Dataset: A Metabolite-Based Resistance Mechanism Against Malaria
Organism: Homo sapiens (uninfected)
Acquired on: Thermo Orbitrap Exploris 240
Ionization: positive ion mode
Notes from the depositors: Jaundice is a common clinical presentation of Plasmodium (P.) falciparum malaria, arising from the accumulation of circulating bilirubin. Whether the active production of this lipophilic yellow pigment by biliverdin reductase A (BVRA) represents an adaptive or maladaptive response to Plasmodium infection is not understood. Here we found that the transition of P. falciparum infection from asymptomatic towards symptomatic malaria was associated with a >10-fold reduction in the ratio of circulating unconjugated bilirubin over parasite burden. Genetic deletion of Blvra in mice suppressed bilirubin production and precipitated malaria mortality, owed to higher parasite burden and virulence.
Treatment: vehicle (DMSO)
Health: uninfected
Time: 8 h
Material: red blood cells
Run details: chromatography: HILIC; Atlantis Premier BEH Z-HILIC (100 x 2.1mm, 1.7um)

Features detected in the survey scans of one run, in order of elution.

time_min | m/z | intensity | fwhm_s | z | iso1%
10.00 | 167.0214 | 6.9e4 | 7 | - | -
10.00 | 153.0656 | 6.8e4 | 8 | - | -
10.00 | 375.0651 | 6.2e4 | 11 | - | -
10.02 | 84.0442 | 4.9e5 | 9 | 1 | 5
10.02 | 492.1254 | 2.9e5 | 6 | 1 | 23
10.02 | 247.1083 | 2.6e5 | 13 | 1 | 13
10.02 | 514.1072 | 2.3e5 | 7 | 1 | 20
10.02 | 346.0564 | 2.2e5 | 9 | - | -
10.02 | 101.0707 | 1.8e5 | 8 | - | -
10.02 | 315.1270 | 1.6e5 | 7 | - | -
10.02 | 477.1608 | 1.4e5 | 7 | 1 | 16
10.02 | 151.0475 | 1.3e5 | 7 | - | -
10.02 | 682.1580 | 1.2e5 | 7 | 1 | 31
10.02 | 337.1090 | 1.1e5 | 9 | - | -
10.02 | 349.0646 | 9.0e4 | 9 | - | -
10.02 | 350.0624 | 8.5e4 | 9 | - | -
10.02 | 495.1336 | 8.0e4 | 7 | - | -
10.02 | 380.1898 | 7.9e4 | 7 | - | -
10.02 | 146.0810 | 7.5e4 | 58 | - | -
10.02 | 200.1302 | 7.0e4 | 12 | - | -
10.02 | 372.0441 | 6.8e4 | 10 | - | -
10.02 | 530.0811 | 6.7e4 | 6 | - | -
10.02 | 698.1317 | 6.6e4 | 6 | - | -
10.02 | 213.1361 | 6.2e4 | 8 | - | -
10.02 | 496.1313 | 5.9e4 | 5 | - | -
10.04 | 263.0822 | 5.5e5 | 12 | - | -
10.04 | 225.1264 | 3.2e5 | 11 | - | -
10.04 | 207.0139 | 2.2e5 | 13 | - | -
10.04 | 152.0315 | 1.3e5 | 7 | - | -
10.04 | 371.0465 | 1.1e5 | 9 | - | -
10.04 | 125.0707 | 8.3e4 | 307 | - | -
10.04 | 499.1429 | 7.7e4 | 8 | - | -
10.05 | 503.1734 | 1.1e5 | 9 | - | -
10.07 | 83.0602 | 2.1e5 | 13 | - | -
10.07 | 438.3783 | 6.4e4 | 279 | 1 | 29
10.10 | 118.0860 | 4.5e5 | 15 | - | -
10.10 | 72.0806 | 2.6e5 | 18 | - | -
10.10 | 157.1333 | 1.0e5 | 302 | - | -
10.10 | 75.0933 | 6.0e4 | 139 | - | -
10.18 | 167.0125 | 2.9e5 | 19 | - | -
10.18 | 87.0550 | 1.3e5 | 5 | - | -
10.18 | 159.1489 | 6.2e4 | 218 | - | -
10.19 | 231.9773 | 6.4e4 | 9 | - | -
10.21 | 191.1387 | 1.5e5 | 9 | - | -
10.21 | 192.9983 | 1.3e5 | 9 | - | -
10.24 | 118.0860 | 4.7e5 | 9 | - | -
10.24 | 177.0243 | 2.8e5 | 9 | 1 | 5
10.24 | 87.0551 | 1.8e5 | 6 | - | -
10.24 | 318.0251 | 9.6e4 | 6 | - | -
10.25 | 75.0996 | 6.4e5 | 105 | - | -
10.25 | 263.0822 | 3.7e5 | 6 | 1 | 9
10.25 | 171.1489 | 2.2e5 | 6 | - | -
10.25 | 247.1083 | 1.4e5 | 6 | - | -
10.25 | 284.1061 | 1.1e5 | 8 | - | -
10.25 | 291.0143 | 6.6e4 | 7 | - | -
10.25 | 252.1438 | 6.2e4 | 7 | - | -
10.28 | 115.1227 | 4.0e5 | 9 | - | -
10.28 | 146.1650 | 2.0e5 | 36 | - | -
10.28 | 110.0567 | 1.6e5 | 8 | - | -
10.28 | 118.1224 | 6.5e4 | 189 | - | -
10.42 | 114.0660 | 4.1e5 | 79 | - | -
10.44 | 170.0921 | 7.1e4 | 13 | - | -
10.47 | 118.0860 | 4.0e5 | 17 | - | -
10.47 | 195.1544 | 9.8e4 | 9 | - | -
10.50 | 156.1493 | 9.2e4 | 163 | - | -
10.55 | 97.0758 | 8.6e4 | 299 | - | -
10.61 | 230.1132 | 4.3e5 | 5 | 1 | 9
10.62 | 255.1006 | 1.9e5 | 7 | 1 | 10
10.65 | 323.1445 | 2.9e5 | 9 | 1 | 11
10.65 | 344.0906 | 7.7e4 | 8 | - | -
10.67 | 74.0976 | 1.1e5 | 8 | - | -
10.69 | 69.0446 | 7.9e4 | 304 | - | -
10.72 | 195.0795 | 2.3e5 | 7 | - | -
10.73 | 75.0998 | 5.4e5 | 6 | 1 | 3
10.75 | 72.0807 | 2.3e5 | 47 | - | -
10.76 | 274.0918 | 4.5e5 | 8 | 1 | 11
10.76 | 375.2233 | 2.5e5 | 9 | 1 | 17
10.76 | 314.0842 | 1.0e5 | 8 | 1 | 17
10.76 | 292.1023 | 9.9e4 | 7 | 1 | 16
10.85 | 159.0762 | 2.7e5 | 7 | 1 | 8
10.85 | 198.0846 | 2.1e5 | 7 | - | -
10.89 | 112.0867 | 2.7e5 | 11 | - | -
10.92 | 348.0698 | 1.3e5 | 15 | - | -
10.93 | 890.7641 | 6.3e4 | 7 | - | -
10.95 | 194.1173 | 3.9e5 | 41 | - | -
10.95 | 203.1499 | 9.1e4 | 6 | - | -
10.96 | 146.1650 | 1.0e5 | 18 | - | -
10.98 | 192.0241 | 2.0e5 | 8 | - | -
10.98 | 312.1162 | 9.1e4 | 7 | - | -
10.99 | 130.0497 | 4.9e5 | 7 | 1 | 5
10.99 | 118.0861 | 4.8e5 | 73 | - | -
10.99 | 84.0442 | 2.1e5 | 7 | - | -
10.99 | 263.0823 | 1.1e5 | 6 | - | -
10.99 | 333.0600 | 8.1e4 | 7 | - | -
10.99 | 207.9980 | 8.0e4 | 10 | - | -
10.99 | 154.1336 | 7.8e4 | 8 | - | -
10.99 | 351.0328 | 6.1e4 | 7 | - | -
10.99 | 227.0336 | 6.0e4 | 10 | - | -
10.99 | 495.0775 | 5.9e4 | 7 | - | -
11.01 | 102.0548 | 1.3e5 | 7 | - | -
11.01 | 374.3008 | 1.1e5 | 20 | 1 | 22
11.01 | 246.9770 | 6.3e4 | 9 | - | -
11.07 | 74.0981 | 1.0e5 | 5 | - | -
11.12 | 216.0629 | 5.2e5 | 8 | 1 | 6
11.12 | 238.0448 | 8.3e4 | 8 | - | -
11.21 | 167.0125 | 3.0e5 | 30 | - | -
11.27 | 369.0755 | 6.4e4 | 7 | - | -
11.33 | 287.2438 | 6.3e5 | 9 | 1 | 14
11.33 | 409.1535 | 6.7e4 | 8 | - | -
11.35 | 330.0726 | 4.8e5 | 8 | 1 | 9
11.35 | 194.1172 | 3.8e5 | 7 | - | -
11.35 | 346.0464 | 1.3e5 | 8 | - | -
11.35 | 352.0545 | 9.6e4 | 8 | - | -
11.40 | 194.1173 | 3.7e5 | 5 | - | -
11.46 | 841.2782 | 7.4e4 | 6 | - | -
11.49 | 309.1288 | 1.2e5 | 7 | - | -
11.50 | 252.1075 | 8.0e4 | 7 | - | -
11.52 | 194.1172 | 3.6e5 | 6 | - | -
11.54 | 287.0804 | 7.6e4 | 303 | - | -
11.57 | 194.1172 | 3.4e5 | 7 | - | -
11.57 | 708.5104 | 6.1e4 | 45 | - | -
11.58 | 284.2064 | 1.2e5 | 237 | - | -
11.60 | 474.1030 | 1.2e5 | 7 | 1 | 15
11.61 | 72.0807 | 2.4e5 | 23 | - | -
11.61 | 171.1489 | 2.3e5 | 81 | - | -
11.64 | 303.8833 | 8.3e4 | 49 | - | -
11.67 | 206.1554 | 1.2e5 | 4 | - | -
11.71 | 114.0660 | 3.2e5 | 5 | - | -
11.71 | 240.1802 | 1.4e5 | 184 | 1 | 19
11.71 | 890.7641 | 1.1e5 | 16 | - | -
11.71 | 370.2463 | 7.6e4 | 9 | - | -
11.72 | 167.0125 | 3.6e5 | 23 | - | -
11.72 | 83.0602 | 1.9e5 | 389 | - | -
11.74 | 186.9807 | 1.6e5 | 197 | - | -
11.74 | 411.2960 | 1.1e5 | 20 | 1 | 23
11.74 | 890.5871 | 8.6e4 | 6 | - | -
11.75 | 890.5277 | 9.8e4 | 6 | - | -
11.75 | 206.6503 | 9.4e4 | 20 | - | -
11.75 | 841.4996 | 8.7e4 | 20 | - | -
11.78 | 114.0660 | 3.5e5 | 7 | - | -
11.78 | 841.5555 | 8.8e4 | 9 | - | -
11.78 | 357.2299 | 7.8e4 | 11 | - | -
11.80 | 357.2637 | 1.9e5 | 14 | 1 | 16
11.80 | 207.1549 | 1.2e5 | 20 | - | -
11.80 | 306.0928 | 8.3e4 | 6 | - | -
11.80 | 446.2601 | 7.5e4 | 8 | - | -
11.80 | 380.3366 | 6.0e4 | 235 | - | -
11.81 | 184.9852 | 4.0e5 | 188 | - | -
11.81 | 852.3054 | 9.4e4 | 6 | - | -
11.81 | 797.0526 | 8.7e4 | 6 | - | -
11.81 | 447.9708 | 7.5e4 | 16 | - | -
11.81 | 797.3696 | 6.7e4 | 5 | - | -
11.83 | 358.2464 | 3.3e5 | 15 | - | -
11.83 | 841.2221 | 1.4e5 | 4 | - | -
11.83 | 179.6269 | 1.0e5 | 13 | - | -
11.83 | 797.1047 | 8.0e4 | 10 | - | -
11.83 | 490.2499 | 7.5e4 | 6 | - | -
11.83 | 199.6414 | 6.6e4 | 12 | - | -
11.84 | 134.0445 | 3.6e5 | 4 | - | -
11.84 | 393.0176 | 1.5e5 | 18 | 1 | 14
11.84 | 292.0958 | 1.4e5 | 7 | - | -
11.84 | 841.3886 | 1.3e5 | 8 | - | -
11.84 | 408.9916 | 7.7e4 | 18 | - | -
11.86 | 194.1172 | 4.1e5 | 20 | - | -
11.86 | 428.2860 | 2.1e5 | 10 | 1 | 27
11.86 | 841.1660 | 8.2e4 | 15 | - | -
11.87 | 137.0455 | 5.2e5 | 14 | 1 | 7
11.87 | 428.0272 | 9.7e4 | 16 | - | -
11.87 | 350.0509 | 9.4e4 | 12 | - | -
11.89 | 697.1003 | 4.0e5 | 9 | 1 | 26
11.89 | 232.9614 | 1.4e5 | 10 | - | -
11.89 | 719.0822 | 1.2e5 | 12 | 1 | 29
11.89 | 851.9709 | 7.1e4 | 4 | - | -
11.89 | 432.0559 | 6.3e4 | 6 | - | -
11.89 | 357.2301 | 6.3e4 | 4 | - | -
11.90 | 115.1228 | 3.4e5 | 179 | - | -
11.90 | 482.0911 | 3.4e5 | 7 | 1 | 16
11.90 | 387.0096 | 1.8e5 | 18 | - | -
11.90 | 273.9879 | 1.4e5 | 10 | - | -
11.90 | 138.0580 | 1.4e5 | 8 | - | -
11.90 | 841.2772 | 1.0e5 | 14 | - | -
11.90 | 88.0391 | 6.6e4 | 7 | - | -
11.92 | 890.8235 | 1.5e5 | 4 | - | -
11.92 | 797.1590 | 1.5e5 | 8 | - | -
11.92 | 535.0023 | 5.9e4 | 11 | - | -
11.92 | 178.0084 | 5.9e4 | 11 | - | -
11.94 | 890.6454 | 1.0e5 | 5 | - | -
11.97 | 336.1397 | 1.6e5 | 8 | - | -
11.98 | 249.1078 | 1.3e5 | 7 | - | -
12.04 | 194.1172 | 3.8e5 | 6 | - | -
12.06 | 425.1960 | 1.0e5 | 31 | - | -
12.09 | 175.1438 | 3.6e5 | 7 | 1 | 9
12.09 | 335.0634 | 1.2e5 | 34 | - | -
12.09 | 504.1232 | 8.4e4 | 9 | - | -
12.11 | 115.0878 | 1.6e5 | 9 | - | -
12.11 | 441.1908 | 1.5e5 | 11 | 1 | 18
12.11 | 110.0711 | 1.4e5 | 10 | - | -
12.11 | 261.0135 | 1.3e5 | 8 | - | -
12.11 | 161.0933 | 8.7e4 | 7 | - | -
12.11 | 471.1836 | 6.5e4 | 10 | - | -
